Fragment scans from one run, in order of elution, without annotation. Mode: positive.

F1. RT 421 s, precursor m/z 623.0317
m/z 331.9431 <0.11> 393.9637 <0.22> 413.9698 <0.12> 415.9654 <0.11> 455.9818 <0.17> 475.9895 <0.19> 477.9846 <0.31> 540.0035 <0.85> 558.0146 <0.28> 623.0317 <1.00>.

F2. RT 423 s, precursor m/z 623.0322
m/z 331.9434 <0.10> 393.9629 <0.20> 413.9700 <0.12> 415.9659 <0.12> 455.9819 <0.15> 475.9901 <0.19> 477.9851 <0.32> 540.0034 <0.91> 558.0144 <0.29> 623.0311 <1.00>.

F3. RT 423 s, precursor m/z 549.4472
m/z 293.1950 <0.30> 294.1994 <0.05> 546.4183 <0.01> 547.3862 <0.01> 547.4293 <0.01> 547.4879 <0.01> 549.4462 <1.00>.

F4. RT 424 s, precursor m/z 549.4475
m/z 293.1947 <0.29> 294.1990 <0.07> 295.2003 <0.01> 547.4256 <0.01> 549.4469 <1.00>.

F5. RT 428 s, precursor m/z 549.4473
m/z 293.1952 <0.32> 294.2003 <0.05> 295.2074 <0.01> 547.4315 <0.02> 549.4472 <1.00>.

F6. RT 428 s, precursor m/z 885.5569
m/z 515.2419 <0.08> 547.2668 <0.03> 575.2637 <0.28> 576.2653 <0.09> 593.2750 <0.03> 607.2532 <0.03> 609.2686 <0.05> 825.5363 <0.03> 827.5479 <0.03> 885.5586 <1.00>.

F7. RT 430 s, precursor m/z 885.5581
m/z 515.2436 <0.06> 547.2722 <0.04> 575.2634 <0.22> 576.2654 <0.08> 593.2787 <0.03> 609.2688 <0.05> 825.5370 <0.03> 827.5479 <0.03> 869.5614 <0.03> 885.5582 <1.00>.

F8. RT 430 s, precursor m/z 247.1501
m/z 83.0238 <0.04> 107.0277 <0.08> 124.0575 <1.00> 125.0609 <0.08> 148.0605 <0.28> 149.0618 <0.03> 165.0892 <0.12> 189.0922 <0.04>.

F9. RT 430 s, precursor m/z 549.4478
m/z 69.0316 <0.08> 291.1817 <0.14> 293.1964 <0.09> 415.3101 <0.08> 547.3400 <0.08> 547.4313 <0.86> 549.4454 <1.00>.

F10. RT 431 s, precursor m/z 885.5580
m/z 515.2392 <0.04> 547.2683 <0.04> 575.2647 <0.16> 576.2692 <0.09> 593.2773 <0.04> 607.2590 <0.03> 608.2606 <0.03> 609.2714 <0.05> 825.5392 <0.03> 885.5588 <1.00>.

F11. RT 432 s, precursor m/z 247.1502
m/z 83.0254 <0.06> 107.0288 <0.10> 124.0572 <1.00> 125.0613 <0.10> 148.0602 <0.30> 165.0891 <0.08>.

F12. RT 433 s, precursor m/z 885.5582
m/z 515.2438 <0.03> 547.2574 <0.03> 575.2651 <0.18> 576.2676 <0.05> 593.2753 <0.03> 607.2574 <0.05> 609.2694 <0.05> 825.5348 <0.03> 827.5511 <0.03> 885.5566 <1.00>.

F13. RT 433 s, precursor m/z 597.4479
m/z 311.2862 <0.03> 312.3146 <0.04> 317.1946 <0.05> 443.3477 <0.06> 487.3724 <0.03> 488.3702 <0.03> 594.2809 <0.09> 595.2781 <0.08> 595.4555 <0.03> 597.4481 <1.00>.

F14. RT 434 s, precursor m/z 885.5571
m/z 515.2358 <0.03> 547.2672 <0.04> 575.2637 <0.14> 576.2654 <0.04> 593.2751 <0.03> 607.2590 <0.05> 609.2679 <0.03> 825.5291 <0.02> 827.5454 <0.03> 885.5566 <1.00>.

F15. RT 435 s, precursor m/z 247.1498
m/z 83.0235 <0.06> 107.0283 <0.08> 124.0575 <1.00> 125.0604 <0.08> 148.0594 <0.27> 149.0531 <0.03> 165.0878 <0.18> 189.0879 <0.06>.

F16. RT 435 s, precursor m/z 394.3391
m/z 95.0506 <0.03> 97.0695 <0.01> 111.0855 <0.01> 133.0702 <0.02> 134.0683 <0.16> 145.0775 <0.02> 268.1693 <0.01> 322.2373 <0.04> 323.2472 <0.05> 394.3390 <1.00>.

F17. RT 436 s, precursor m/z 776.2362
m/z 223.0450 <0.30> 281.0372 <0.17> 284.9955 <0.22> 299.0479 <0.47> 355.0594 <1.00> 356.0630 <0.33> 357.0594 <0.17> 359.0193 <0.36> 371.0929 <0.30> 429.0824 <0.24>.

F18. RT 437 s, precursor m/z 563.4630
m/z 266.1000 <0.08> 282.2632 <0.24> 293.1950 <0.30> 294.1960 <0.06> 299.2895 <0.10> 310.2971 <0.29> 327.3255 <0.07> 561.3879 <0.06> 561.4460 <0.07> 563.4637 <1.00>.

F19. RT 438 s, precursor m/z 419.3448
m/z 125.0301 <0.05> 141.0275 <0.03> 153.0289 <1.00> 154.0325 <0.10> 419.3448 <0.11>.

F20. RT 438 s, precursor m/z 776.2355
m/z 167.0314 <0.14> 223.0445 <0.28> 284.9986 <0.23> 299.0482 <0.39> 355.0595 <1.00> 356.0599 <0.31> 357.0572 <0.18> 359.0181 <0.36> 371.0936 <0.24> 429.0836 <0.21>.

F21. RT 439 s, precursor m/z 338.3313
m/z 69.0310 <0.30> 71.0473 <0.25> 83.0501 <0.62> 88.0412 <0.44> 97.0672 <0.42> 116.0759 <0.25> 149.1044 <0.33> 256.2472 <1.00> 303.2945 <0.26> 338.3326 <0.67>.

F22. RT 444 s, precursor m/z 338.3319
m/z 71.0484 <0.14> 93.0362 <0.16> 97.0675 <0.14> 100.0422 <0.17> 111.0485 <0.13> 149.1046 <0.36> 209.0613 <0.14> 256.2486 <1.00> 338.3308 <0.37>.

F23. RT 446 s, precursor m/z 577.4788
m/z 142.9088 <0.01> 207.1156 <0.01> 293.1955 <0.27> 294.2018 <0.06> 319.2090 <0.01> 534.3987 <0.01> 575.3758 <0.02> 575.4148 <0.02> 575.4658 <0.04> 577.4794 <1.00>.

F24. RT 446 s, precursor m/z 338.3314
m/z 95.0518 <0.35> 97.0293 <0.50> 97.0673 <0.54> 111.0822 <0.37> 114.0607 <0.39> 121.0753 <0.27> 135.0883 <0.34> 149.1062 <0.29> 256.2439 <1.00> 338.3313 <0.62>.

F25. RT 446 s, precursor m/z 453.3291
m/z 97.0685 <0.03> 111.0836 <0.02> 149.1077 <0.02> 187.0142 <1.00> 188.0185 <0.13> 195.0776 <0.04> 205.0278 <0.04> 206.0296 <0.03> 209.0562 <0.02> 453.3280 <0.12>.

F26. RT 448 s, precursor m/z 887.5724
m/z 547.2415 <0.20> 547.2629 <0.17> 575.2652 <0.43> 576.2717 <0.18> 606.2533 <0.07> 607.2542 <0.33> 608.2582 <0.14> 827.5488 <0.08> 885.5584 <0.92> 887.5710 <1.00>.

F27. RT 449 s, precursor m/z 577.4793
m/z 293.1953 <0.31> 294.1985 <0.06> 575.4105 <0.01> 575.4583 <0.01> 577.4788 <1.00>.

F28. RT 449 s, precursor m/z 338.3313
m/z 95.0511 <0.40> 97.0299 <0.30> 97.0682 <0.56> 111.0475 <0.23> 111.0858 <0.33> 135.0888 <0.38> 256.2470 <1.00> 257.2502 <0.32> 296.3190 <0.26> 338.3351 <0.53>.

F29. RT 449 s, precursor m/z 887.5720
m/z 547.2322 <0.24> 548.2360 <0.10> 575.2661 <0.40> 576.2689 <0.20> 606.2474 <0.08> 607.2521 <0.26> 608.2604 <0.11> 609.2681 <0.12> 885.5578 <0.86> 887.5707 <1.00>.

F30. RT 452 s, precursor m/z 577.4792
m/z 293.1956 <0.31> 294.1982 <0.05> 574.4641 <0.01> 575.3723 <0.01> 575.4597 <0.03> 577.4794 <1.00>.

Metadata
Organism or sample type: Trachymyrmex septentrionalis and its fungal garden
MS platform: impact HD
Chamber: bottom
Extract: dichloromethane:methanol 2:1
Latitude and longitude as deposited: 34.92 N, 79.35 W
Material: fungus garden
Project: Trachymyrmex septentrionalis fungus gardens - NJ2017-NC2019
Repository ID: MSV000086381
